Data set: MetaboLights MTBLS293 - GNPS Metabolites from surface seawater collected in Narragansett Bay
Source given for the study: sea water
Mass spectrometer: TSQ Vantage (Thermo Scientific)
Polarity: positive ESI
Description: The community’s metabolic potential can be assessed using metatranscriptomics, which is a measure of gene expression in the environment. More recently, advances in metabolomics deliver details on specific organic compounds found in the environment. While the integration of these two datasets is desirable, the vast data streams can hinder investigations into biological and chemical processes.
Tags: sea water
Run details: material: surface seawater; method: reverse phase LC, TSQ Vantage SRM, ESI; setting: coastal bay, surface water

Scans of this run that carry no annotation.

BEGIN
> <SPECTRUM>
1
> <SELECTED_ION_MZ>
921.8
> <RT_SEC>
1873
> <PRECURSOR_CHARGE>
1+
| mz | intensity |
| ---: | ---: |
| 319.2 | 7 |
| 321.7 | 2 |
| 639.6 | 3 |
| 640.4 | 3 |
| 765.8 | 3 |
| 860.8 | 3 |
| 861.5 | 23 |
| 863.6 | 3 |
| 921.6 | 100 |
| 922.1 | 29 |
END

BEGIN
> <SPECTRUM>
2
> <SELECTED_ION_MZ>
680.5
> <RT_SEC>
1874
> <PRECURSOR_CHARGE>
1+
| mz | intensity |
| ---: | ---: |
| 311.2 | 33 |
| 543.1 | 37 |
| 583.5 | 33 |
| 619.4 | 64 |
| 620.3 | 96 |
| 621.0 | 40 |
| 651.6 | 35 |
| 661.5 | 62 |
| 662.2 | 35 |
| 663.2 | 100 |
END

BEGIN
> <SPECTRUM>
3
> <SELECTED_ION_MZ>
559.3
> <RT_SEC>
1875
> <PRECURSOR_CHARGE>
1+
| mz | intensity |
| ---: | ---: |
| 338.4 | 41 |
| 372.4 | 29 |
| 376.1 | 37 |
| 422.8 | 100 |
| 430.7 | 38 |
| 490.9 | 24 |
| 491.5 | 28 |
| 499.3 | 29 |
| 540.9 | 24 |
| 541.5 | 63 |
END

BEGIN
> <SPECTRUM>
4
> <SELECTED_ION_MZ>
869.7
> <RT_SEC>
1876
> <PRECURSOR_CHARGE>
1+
| mz | intensity |
| ---: | ---: |
| 291.2 | 2 |
| 571.4 | 1 |
| 612.5 | 2 |
| 613.4 | 5 |
| 614.3 | 1 |
| 743.6 | 1 |
| 809.6 | 3 |
| 811.8 | 1 |
| 851.5 | 1 |
| 869.7 | 100 |
END

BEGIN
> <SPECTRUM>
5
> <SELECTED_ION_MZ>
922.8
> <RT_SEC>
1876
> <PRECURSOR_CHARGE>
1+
| mz | intensity |
| ---: | ---: |
| 319.3 | 7 |
| 639.6 | 35 |
| 641.0 | 3 |
| 718.7 | 5 |
| 786.5 | 11 |
| 802.7 | 7 |
| 854.1 | 5 |
| 862.0 | 6 |
| 904.8 | 6 |
| 922.6 | 100 |
END

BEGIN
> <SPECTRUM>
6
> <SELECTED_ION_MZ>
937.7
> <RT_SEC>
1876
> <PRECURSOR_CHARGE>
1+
| mz | intensity |
| ---: | ---: |
| 589.0 | 25 |
| 613.5 | 14 |
| 625.6 | 22 |
| 639.5 | 74 |
| 640.6 | 14 |
| 641.6 | 89 |
| 653.4 | 36 |
| 653.9 | 15 |
| 655.5 | 100 |
| 802.5 | 14 |
END

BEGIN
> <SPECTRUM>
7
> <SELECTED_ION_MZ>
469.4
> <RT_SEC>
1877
| mz | intensity |
| ---: | ---: |
| 258.2 | 3 |
| 358.2 | 2 |
| 396.2 | 3 |
| 400.9 | 3 |
| 409.3 | 3 |
| 422.8 | 2 |
| 451.1 | 12 |
| 451.8 | 3 |
| 452.5 | 4 |
| 469.3 | 100 |
END

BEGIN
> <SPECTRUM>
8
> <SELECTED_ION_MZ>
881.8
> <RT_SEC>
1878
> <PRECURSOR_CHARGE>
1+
| mz | intensity |
| ---: | ---: |
| 567.9 | 8 |
| 577.4 | 29 |
| 599.5 | 100 |
| 603.7 | 22 |
| 612.2 | 10 |
| 625.6 | 59 |
| 822.5 | 11 |
| 823.8 | 13 |
| 824.5 | 16 |
| 882.0 | 25 |
END

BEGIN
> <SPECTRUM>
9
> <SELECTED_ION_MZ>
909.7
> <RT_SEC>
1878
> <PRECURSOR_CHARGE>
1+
| mz | intensity |
| ---: | ---: |
| 539.6 | 11 |
| 597.4 | 17 |
| 613.4 | 100 |
| 614.4 | 20 |
| 625.7 | 8 |
| 627.5 | 22 |
| 641.6 | 11 |
| 653.4 | 66 |
| 653.9 | 18 |
| 909.6 | 9 |
END

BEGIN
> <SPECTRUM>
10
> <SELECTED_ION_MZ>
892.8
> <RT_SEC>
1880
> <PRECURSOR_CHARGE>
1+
| mz | intensity |
| ---: | ---: |
| 578.5 | 4 |
| 634.9 | 5 |
| 655.9 | 4 |
| 724.5 | 3 |
| 756.7 | 4 |
| 824.5 | 8 |
| 832.4 | 8 |
| 849.5 | 3 |
| 871.7 | 8 |
| 892.5 | 100 |
END

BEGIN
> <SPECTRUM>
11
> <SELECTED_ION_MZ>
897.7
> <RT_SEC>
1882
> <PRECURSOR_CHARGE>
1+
| mz | intensity |
| ---: | ---: |
| 319.3 | 27 |
| 320.6 | 17 |
| 321.4 | 18 |
| 599.7 | 10 |
| 613.4 | 32 |
| 615.4 | 40 |
| 616.4 | 8 |
| 639.4 | 10 |
| 641.5 | 100 |
| 642.4 | 21 |
END

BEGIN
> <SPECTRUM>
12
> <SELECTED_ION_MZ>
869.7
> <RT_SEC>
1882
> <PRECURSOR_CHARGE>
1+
| mz | intensity |
| ---: | ---: |
| 301.1 | 5 |
| 319.3 | 37 |
| 613.6 | 100 |
| 614.3 | 5 |
| 614.8 | 14 |
| 666.5 | 17 |
| 763.8 | 8 |
| 806.2 | 5 |
| 812.5 | 9 |
| 869.6 | 9 |
END

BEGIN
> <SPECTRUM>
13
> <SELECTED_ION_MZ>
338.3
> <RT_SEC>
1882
| mz | intensity |
| ---: | ---: |
| 177.2 | 3 |
| 198.1 | 4 |
| 205.2 | 3 |
| 226.1 | 5 |
| 240.2 | 3 |
| 256.2 | 100 |
| 282.2 | 5 |
| 303.4 | 43 |
| 321.2 | 57 |
| 338.2 | 17 |
END

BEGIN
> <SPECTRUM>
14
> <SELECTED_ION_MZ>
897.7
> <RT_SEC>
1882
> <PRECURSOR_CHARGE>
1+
| mz | intensity |
| ---: | ---: |
| 321.4 | 8 |
| 322.4 | 12 |
| 614.6 | 37 |
| 615.5 | 15 |
| 616.2 | 12 |
| 641.5 | 24 |
| 642.5 | 100 |
| 643.3 | 14 |
| 711.5 | 11 |
| 837.3 | 9 |
END

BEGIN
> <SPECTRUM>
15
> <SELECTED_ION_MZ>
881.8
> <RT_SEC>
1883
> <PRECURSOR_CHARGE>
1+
| mz | intensity |
| ---: | ---: |
| 541.0 | 1 |
| 599.5 | 1 |
| 603.4 | 1 |
| 608.5 | 1 |
| 625.5 | 2 |
| 649.3 | 1 |
| 821.3 | 2 |
| 863.5 | 1 |
| 881.6 | 100 |
| 882.1 | 12 |
END

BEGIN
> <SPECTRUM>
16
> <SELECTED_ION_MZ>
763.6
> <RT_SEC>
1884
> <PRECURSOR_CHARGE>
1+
| mz | intensity |
| ---: | ---: |
| 393.3 | 80 |
| 626.6 | 18 |
| 643.5 | 21 |
| 656.3 | 22 |
| 656.9 | 41 |
| 694.7 | 32 |
| 695.3 | 18 |
| 703.5 | 100 |
| 704.4 | 31 |
| 763.4 | 21 |
END

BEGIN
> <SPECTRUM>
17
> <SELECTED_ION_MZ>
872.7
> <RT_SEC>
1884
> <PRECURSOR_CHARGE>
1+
| mz | intensity |
| ---: | ---: |
| 321.5 | 13 |
| 599.9 | 5 |
| 614.6 | 11 |
| 615.4 | 55 |
| 653.9 | 2 |
| 770.6 | 2 |
| 802.7 | 3 |
| 816.5 | 2 |
| 854.6 | 6 |
| 872.6 | 100 |
END

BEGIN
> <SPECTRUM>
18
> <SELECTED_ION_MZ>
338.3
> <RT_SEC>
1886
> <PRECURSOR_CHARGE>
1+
| mz | intensity |
| ---: | ---: |
| 233.1 | 8 |
| 254.4 | 8 |
| 255.3 | 9 |
| 256.3 | 33 |
| 257.2 | 24 |
| 303.2 | 10 |
| 304.3 | 71 |
| 321.4 | 19 |
| 322.3 | 100 |
| 338.5 | 8 |
END

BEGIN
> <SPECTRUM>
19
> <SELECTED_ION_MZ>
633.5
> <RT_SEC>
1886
| mz | intensity |
| ---: | ---: |
| 321.2 | 77 |
| 377.3 | 60 |
| 417.0 | 25 |
| 547.7 | 23 |
| 564.1 | 25 |
| 564.9 | 19 |
| 573.4 | 100 |
| 575.2 | 20 |
| 587.1 | 34 |
| 633.4 | 42 |
END

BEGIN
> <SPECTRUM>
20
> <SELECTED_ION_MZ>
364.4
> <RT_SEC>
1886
| mz | intensity |
| ---: | ---: |
| 196.1 | 25 |
| 224.3 | 20 |
| 226.9 | 33 |
| 247.4 | 35 |
| 265.3 | 51 |
| 282.2 | 94 |
| 320.3 | 23 |
| 323.1 | 24 |
| 337.2 | 22 |
| 364.2 | 100 |
END

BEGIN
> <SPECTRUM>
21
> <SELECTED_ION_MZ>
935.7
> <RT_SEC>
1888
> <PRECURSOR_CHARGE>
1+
| mz | intensity |
| ---: | ---: |
| 638.5 | 1 |
| 639.6 | 1 |
| 663.8 | 2 |
| 671.4 | 1 |
| 815.4 | 3 |
| 822.4 | 3 |
| 875.7 | 21 |
| 890.9 | 1 |
| 905.5 | 1 |
| 935.6 | 100 |
END

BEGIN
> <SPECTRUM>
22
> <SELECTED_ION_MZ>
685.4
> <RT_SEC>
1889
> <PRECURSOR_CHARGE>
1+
| mz | intensity |
| ---: | ---: |
| 319.0 | 29 |
| 453.6 | 37 |
| 514.6 | 35 |
| 517.6 | 63 |
| 603.4 | 60 |
| 617.5 | 38 |
| 639.5 | 32 |
| 667.5 | 38 |
| 672.3 | 45 |
| 685.6 | 100 |
END

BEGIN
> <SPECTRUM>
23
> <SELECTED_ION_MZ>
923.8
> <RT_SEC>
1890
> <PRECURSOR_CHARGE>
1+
| mz | intensity |
| ---: | ---: |
| 319.2 | 25 |
| 627.0 | 8 |
| 639.5 | 53 |
| 640.5 | 13 |
| 641.4 | 100 |
| 653.7 | 6 |
| 667.5 | 6 |
| 720.6 | 6 |
| 864.7 | 17 |
| 905.9 | 6 |
END

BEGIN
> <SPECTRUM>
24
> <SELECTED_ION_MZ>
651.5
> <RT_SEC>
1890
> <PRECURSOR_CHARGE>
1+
| mz | intensity |
| ---: | ---: |
| 339.2 | 21 |
| 395.2 | 8 |
| 446.6 | 34 |
| 514.7 | 47 |
| 531.2 | 8 |
| 569.3 | 10 |
| 582.7 | 15 |
| 591.4 | 22 |
| 605.0 | 11 |
| 651.5 | 100 |
END

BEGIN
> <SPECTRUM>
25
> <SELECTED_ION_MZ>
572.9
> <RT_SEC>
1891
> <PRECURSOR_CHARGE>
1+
| mz | intensity |
| ---: | ---: |
| 316.9 | 48 |
| 317.9 | 10 |
| 318.9 | 100 |
| 436.7 | 8 |
| 441.3 | 7 |
| 490.5 | 4 |
| 504.8 | 9 |
| 513.3 | 5 |
| 531.1 | 5 |
| 555.3 | 9 |
END

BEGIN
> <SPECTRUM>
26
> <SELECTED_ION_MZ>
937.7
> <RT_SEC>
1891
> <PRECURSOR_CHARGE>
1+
| mz | intensity |
| ---: | ---: |
| 639.5 | 3 |
| 640.6 | 5 |
| 653.4 | 3 |
| 654.5 | 2 |
| 705.8 | 1 |
| 877.5 | 6 |
| 894.0 | 1 |
| 918.6 | 1 |
| 937.5 | 100 |
| 938.1 | 14 |
END

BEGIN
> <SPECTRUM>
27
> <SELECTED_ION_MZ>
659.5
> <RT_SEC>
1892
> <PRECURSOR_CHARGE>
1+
| mz | intensity |
| ---: | ---: |
| 249.5 | 32 |
| 319.2 | 100 |
| 321.4 | 35 |
| 424.4 | 33 |
| 518.5 | 24 |
| 523.5 | 27 |
| 590.6 | 39 |
| 592.0 | 28 |
| 598.0 | 33 |
| 659.5 | 26 |
END

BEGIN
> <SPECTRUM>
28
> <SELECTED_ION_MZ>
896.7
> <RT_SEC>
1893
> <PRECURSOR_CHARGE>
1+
| mz | intensity |
| ---: | ---: |
| 313.4 | 1 |
| 319.3 | 11 |
| 613.5 | 14 |
| 624.9 | 1 |
| 639.5 | 33 |
| 728.4 | 1 |
| 756.3 | 1 |
| 767.5 | 1 |
| 877.7 | 1 |
| 896.6 | 100 |
END

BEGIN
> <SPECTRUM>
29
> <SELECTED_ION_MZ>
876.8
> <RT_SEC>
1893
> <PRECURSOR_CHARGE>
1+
| mz | intensity |
| ---: | ---: |
| 339.2 | 8 |
| 577.6 | 22 |
| 578.5 | 13 |
| 604.6 | 9 |
| 780.3 | 17 |
| 792.3 | 7 |
| 817.0 | 8 |
| 817.7 | 77 |
| 859.4 | 9 |
| 876.9 | 100 |
END

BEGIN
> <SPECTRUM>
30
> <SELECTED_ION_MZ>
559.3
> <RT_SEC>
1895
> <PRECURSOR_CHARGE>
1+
| mz | intensity |
| ---: | ---: |
| 387.1 | 26 |
| 442.9 | 43 |
| 490.5 | 45 |
| 499.3 | 36 |
| 500.2 | 43 |
| 515.1 | 33 |
| 531.4 | 27 |
| 541.4 | 95 |
| 542.3 | 47 |
| 559.3 | 100 |
END

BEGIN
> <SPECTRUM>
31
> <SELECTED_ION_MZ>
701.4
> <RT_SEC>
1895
| mz | intensity |
| ---: | ---: |
| 515.4 | 8 |
| 517.5 | 7 |
| 526.5 | 9 |
| 564.5 | 9 |
| 565.0 | 10 |
| 575.6 | 15 |
| 632.8 | 11 |
| 657.2 | 10 |
| 686.3 | 10 |
| 701.4 | 100 |
END

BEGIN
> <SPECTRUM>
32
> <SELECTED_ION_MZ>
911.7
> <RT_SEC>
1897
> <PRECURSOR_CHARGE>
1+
| mz | intensity |
| ---: | ---: |
| 319.3 | 11 |
| 613.2 | 79 |
| 614.5 | 20 |
| 615.5 | 64 |
| 616.5 | 12 |
| 654.5 | 10 |
| 655.5 | 100 |
| 656.8 | 14 |
| 734.5 | 12 |
| 776.6 | 16 |
END

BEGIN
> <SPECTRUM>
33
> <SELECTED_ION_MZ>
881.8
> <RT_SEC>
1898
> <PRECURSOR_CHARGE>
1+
| mz | intensity |
| ---: | ---: |
| 577.4 | 59 |
| 599.5 | 99 |
| 603.5 | 26 |
| 625.5 | 100 |
| 758.3 | 17 |
| 783.8 | 14 |
| 822.4 | 13 |
| 824.7 | 9 |
| 836.7 | 10 |
| 882.0 | 17 |
END

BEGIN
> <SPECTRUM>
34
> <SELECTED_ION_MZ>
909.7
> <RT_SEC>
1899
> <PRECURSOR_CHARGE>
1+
| mz | intensity |
| ---: | ---: |
| 321.2 | 13 |
| 613.3 | 51 |
| 614.4 | 100 |
| 615.3 | 25 |
| 626.6 | 14 |
| 628.4 | 16 |
| 653.5 | 14 |
| 654.5 | 40 |
| 655.4 | 42 |
| 875.1 | 14 |
END

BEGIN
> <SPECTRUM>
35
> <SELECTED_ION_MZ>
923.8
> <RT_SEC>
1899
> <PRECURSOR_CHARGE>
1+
| mz | intensity |
| ---: | ---: |
| 319.3 | 34 |
| 640.6 | 39 |
| 641.5 | 27 |
| 642.5 | 100 |
| 668.7 | 21 |
| 691.3 | 37 |
| 807.7 | 23 |
| 857.0 | 19 |
| 865.5 | 28 |
| 907.3 | 66 |
END

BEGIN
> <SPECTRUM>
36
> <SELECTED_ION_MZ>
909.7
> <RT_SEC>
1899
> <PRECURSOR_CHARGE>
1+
| mz | intensity |
| ---: | ---: |
| 333.5 | 11 |
| 539.5 | 19 |
| 597.4 | 13 |
| 613.5 | 100 |
| 625.5 | 14 |
| 627.5 | 20 |
| 653.4 | 71 |
| 726.7 | 8 |
| 850.1 | 10 |
| 909.7 | 11 |
END

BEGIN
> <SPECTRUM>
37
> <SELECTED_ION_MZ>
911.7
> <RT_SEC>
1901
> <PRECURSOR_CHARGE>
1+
| mz | intensity |
| ---: | ---: |
| 614.5 | 71 |
| 615.6 | 46 |
| 616.4 | 25 |
| 629.7 | 28 |
| 630.8 | 23 |
| 655.5 | 48 |
| 656.4 | 100 |
| 657.4 | 61 |
| 745.7 | 20 |
| 895.6 | 18 |
END

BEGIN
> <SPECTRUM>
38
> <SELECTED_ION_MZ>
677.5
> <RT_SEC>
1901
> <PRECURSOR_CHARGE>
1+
| mz | intensity |
| ---: | ---: |
| 339.3 | 48 |
| 395.3 | 57 |
| 444.4 | 33 |
| 514.6 | 43 |
| 540.7 | 43 |
| 558.5 | 40 |
| 617.4 | 59 |
| 647.9 | 52 |
| 659.3 | 87 |
| 677.6 | 100 |
END

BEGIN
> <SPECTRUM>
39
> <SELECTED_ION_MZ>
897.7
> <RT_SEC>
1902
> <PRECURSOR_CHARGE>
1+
| mz | intensity |
| ---: | ---: |
| 319.3 | 21 |
| 321.2 | 34 |
| 599.4 | 12 |
| 613.5 | 33 |
| 614.5 | 14 |
| 615.5 | 48 |
| 640.6 | 8 |
| 641.5 | 100 |
| 642.6 | 16 |
| 838.7 | 7 |
END

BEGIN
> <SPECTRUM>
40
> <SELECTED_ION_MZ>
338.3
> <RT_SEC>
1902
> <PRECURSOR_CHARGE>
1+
| mz | intensity |
| ---: | ---: |
| 109.0 | 5 |
| 226.2 | 5 |
| 233.1 | 5 |
| 240.3 | 9 |
| 256.3 | 100 |
| 268.2 | 7 |
| 282.4 | 5 |
| 303.3 | 36 |
| 321.3 | 53 |
| 338.3 | 15 |
END

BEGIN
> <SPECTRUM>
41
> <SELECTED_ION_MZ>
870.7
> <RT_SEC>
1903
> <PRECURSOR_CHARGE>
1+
| mz | intensity |
| ---: | ---: |
| 287.8 | 2 |
| 319.3 | 12 |
| 598.5 | 2 |
| 599.6 | 2 |
| 613.5 | 35 |
| 614.3 | 4 |
| 650.8 | 4 |
| 734.7 | 3 |
| 810.4 | 4 |
| 870.7 | 100 |
END

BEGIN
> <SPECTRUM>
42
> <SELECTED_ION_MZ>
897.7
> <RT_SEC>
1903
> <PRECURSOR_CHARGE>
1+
| mz | intensity |
| ---: | ---: |
| 321.4 | 22 |
| 322.4 | 17 |
| 614.3 | 34 |
| 615.5 | 21 |
| 642.3 | 100 |
| 643.6 | 29 |
| 763.5 | 14 |
| 779.5 | 9 |
| 853.8 | 9 |
| 882.2 | 12 |
END

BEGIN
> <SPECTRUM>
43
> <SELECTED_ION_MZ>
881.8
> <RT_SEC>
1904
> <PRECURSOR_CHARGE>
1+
| mz | intensity |
| ---: | ---: |
| 577.9 | 1 |
| 599.5 | 3 |
| 624.4 | 1 |
| 745.6 | 1 |
| 761.5 | 2 |
| 762.2 | 1 |
| 788.4 | 3 |
| 821.2 | 4 |
| 881.6 | 100 |
| 882.1 | 38 |
END

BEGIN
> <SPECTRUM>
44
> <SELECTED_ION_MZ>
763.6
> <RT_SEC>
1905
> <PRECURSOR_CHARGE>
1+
| mz | intensity |
| ---: | ---: |
| 385.4 | 29 |
| 393.2 | 63 |
| 506.6 | 20 |
| 622.3 | 29 |
| 643.5 | 25 |
| 656.5 | 56 |
| 703.5 | 100 |
| 719.7 | 22 |
| 727.8 | 17 |
| 763.6 | 50 |
END

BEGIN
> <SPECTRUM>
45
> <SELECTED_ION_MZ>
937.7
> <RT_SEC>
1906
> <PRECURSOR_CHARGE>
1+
| mz | intensity |
| ---: | ---: |
| 319.3 | 16 |
| 582.3 | 18 |
| 639.4 | 36 |
| 640.5 | 15 |
| 641.4 | 100 |
| 653.4 | 39 |
| 655.5 | 58 |
| 657.2 | 17 |
| 802.4 | 22 |
| 878.5 | 9 |
END

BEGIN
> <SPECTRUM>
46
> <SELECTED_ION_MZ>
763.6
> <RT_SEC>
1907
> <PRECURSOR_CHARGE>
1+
| mz | intensity |
| ---: | ---: |
| 331.0 | 89 |
| 393.5 | 43 |
| 560.1 | 59 |
| 612.5 | 39 |
| 644.6 | 51 |
| 703.6 | 50 |
| 704.4 | 100 |
| 705.4 | 48 |
| 711.4 | 33 |
| 746.8 | 34 |
END

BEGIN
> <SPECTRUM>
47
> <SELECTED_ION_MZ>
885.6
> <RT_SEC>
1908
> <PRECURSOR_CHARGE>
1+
| mz | intensity |
| ---: | ---: |
| 347.0 | 4 |
| 602.6 | 4 |
| 615.5 | 3 |
| 629.5 | 13 |
| 631.3 | 46 |
| 632.4 | 13 |
| 657.3 | 100 |
| 658.2 | 5 |
| 723.4 | 6 |
| 809.2 | 4 |
END

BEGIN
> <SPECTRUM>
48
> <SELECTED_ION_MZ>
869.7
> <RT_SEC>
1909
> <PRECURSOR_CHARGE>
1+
| mz | intensity |
| ---: | ---: |
| 267.1 | 13 |
| 319.2 | 48 |
| 575.6 | 10 |
| 593.6 | 10 |
| 613.3 | 36 |
| 614.5 | 100 |
| 615.4 | 38 |
| 671.6 | 10 |
| 802.7 | 12 |
| 853.7 | 10 |
END

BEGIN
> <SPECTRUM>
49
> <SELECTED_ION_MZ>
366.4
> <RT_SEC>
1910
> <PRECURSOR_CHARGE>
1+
| mz | intensity |
| ---: | ---: |
| 284.3 | 100 |
| 285.3 | 23 |
| 366.4 | 14 |
END

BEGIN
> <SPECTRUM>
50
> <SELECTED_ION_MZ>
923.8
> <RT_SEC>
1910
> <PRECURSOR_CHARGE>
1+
| mz | intensity |
| ---: | ---: |
| 319.3 | 47 |
| 627.5 | 13 |
| 639.5 | 94 |
| 640.6 | 13 |
| 641.5 | 100 |
| 667.3 | 17 |
| 769.4 | 16 |
| 788.6 | 12 |
| 864.5 | 16 |
| 923.9 | 27 |
END

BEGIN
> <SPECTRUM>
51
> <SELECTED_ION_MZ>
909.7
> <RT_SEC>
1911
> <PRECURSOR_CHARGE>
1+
| mz | intensity |
| ---: | ---: |
| 595.7 | 1 |
| 597.4 | 1 |
| 605.4 | 2 |
| 613.4 | 16 |
| 626.4 | 1 |
| 653.4 | 10 |
| 789.5 | 2 |
| 802.9 | 1 |
| 849.3 | 4 |
| 909.6 | 100 |
END

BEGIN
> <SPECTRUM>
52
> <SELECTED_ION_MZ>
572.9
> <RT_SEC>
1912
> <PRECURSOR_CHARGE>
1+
| mz | intensity |
| ---: | ---: |
| 316.9 | 44 |
| 317.8 | 21 |
| 318.9 | 100 |
| 358.8 | 4 |
| 412.1 | 4 |
| 437.0 | 5 |
| 505.2 | 3 |
| 513.3 | 6 |
| 537.3 | 4 |
| 555.3 | 5 |
END

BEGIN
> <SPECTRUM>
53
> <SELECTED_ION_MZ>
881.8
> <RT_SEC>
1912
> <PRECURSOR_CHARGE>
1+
| mz | intensity |
| ---: | ---: |
| 578.5 | 17 |
| 599.4 | 37 |
| 600.5 | 42 |
| 626.5 | 100 |
| 627.5 | 14 |
| 655.2 | 9 |
| 704.4 | 8 |
| 746.6 | 17 |
| 763.2 | 7 |
| 866.5 | 7 |
END

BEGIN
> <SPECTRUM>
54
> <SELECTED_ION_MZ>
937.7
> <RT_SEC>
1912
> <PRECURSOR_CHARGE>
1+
| mz | intensity |
| ---: | ---: |
| 639.5 | 5 |
| 640.4 | 11 |
| 654.5 | 2 |
| 655.6 | 1 |
| 798.0 | 1 |
| 817.3 | 3 |
| 877.6 | 3 |
| 919.0 | 1 |
| 934.6 | 2 |
| 937.7 | 100 |
END

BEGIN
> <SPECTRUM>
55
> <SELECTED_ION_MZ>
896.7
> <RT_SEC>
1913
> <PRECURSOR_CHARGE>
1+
| mz | intensity |
| ---: | ---: |
| 319.2 | 14 |
| 613.5 | 12 |
| 639.6 | 27 |
| 640.5 | 1 |
| 641.6 | 1 |
| 760.6 | 1 |
| 780.2 | 1 |
| 836.3 | 2 |
| 878.5 | 1 |
| 896.8 | 100 |
END

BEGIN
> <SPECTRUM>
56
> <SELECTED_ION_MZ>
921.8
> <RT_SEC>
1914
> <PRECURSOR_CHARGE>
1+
| mz | intensity |
| ---: | ---: |
| 469.6 | 2 |
| 627.3 | 2 |
| 637.6 | 3 |
| 639.5 | 7 |
| 641.9 | 3 |
| 801.3 | 3 |
| 852.8 | 2 |
| 860.9 | 2 |
| 861.6 | 15 |
| 921.7 | 100 |
END

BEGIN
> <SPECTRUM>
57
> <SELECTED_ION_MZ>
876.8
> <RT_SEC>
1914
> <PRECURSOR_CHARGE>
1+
| mz | intensity |
| ---: | ---: |
| 577.4 | 51 |
| 578.4 | 36 |
| 603.5 | 60 |
| 697.3 | 10 |
| 741.5 | 22 |
| 761.1 | 11 |
| 795.5 | 12 |
| 817.5 | 100 |
| 847.4 | 11 |
| 859.2 | 19 |
END

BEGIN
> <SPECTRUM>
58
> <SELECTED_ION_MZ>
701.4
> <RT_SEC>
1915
| mz | intensity |
| ---: | ---: |
| 330.8 | 5 |
| 447.3 | 8 |
| 484.7 | 7 |
| 549.3 | 8 |
| 619.4 | 10 |
| 627.5 | 8 |
| 641.5 | 12 |
| 657.1 | 6 |
| 682.6 | 6 |
| 701.5 | 100 |
END

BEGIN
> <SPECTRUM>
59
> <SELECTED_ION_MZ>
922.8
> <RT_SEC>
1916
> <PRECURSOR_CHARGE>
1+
| mz | intensity |
| ---: | ---: |
| 319.3 | 9 |
| 582.9 | 3 |
| 625.5 | 3 |
| 639.4 | 43 |
| 650.8 | 5 |
| 786.6 | 3 |
| 802.4 | 3 |
| 861.4 | 4 |
| 862.4 | 10 |
| 922.7 | 100 |
END

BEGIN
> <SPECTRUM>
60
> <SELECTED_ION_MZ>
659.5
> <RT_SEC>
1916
| mz | intensity |
| ---: | ---: |
| 319.1 | 82 |
| 320.2 | 26 |
| 321.2 | 84 |
| 341.6 | 27 |
| 375.3 | 72 |
| 481.5 | 38 |
| 516.4 | 31 |
| 522.7 | 41 |
| 599.5 | 100 |
| 641.2 | 31 |
END
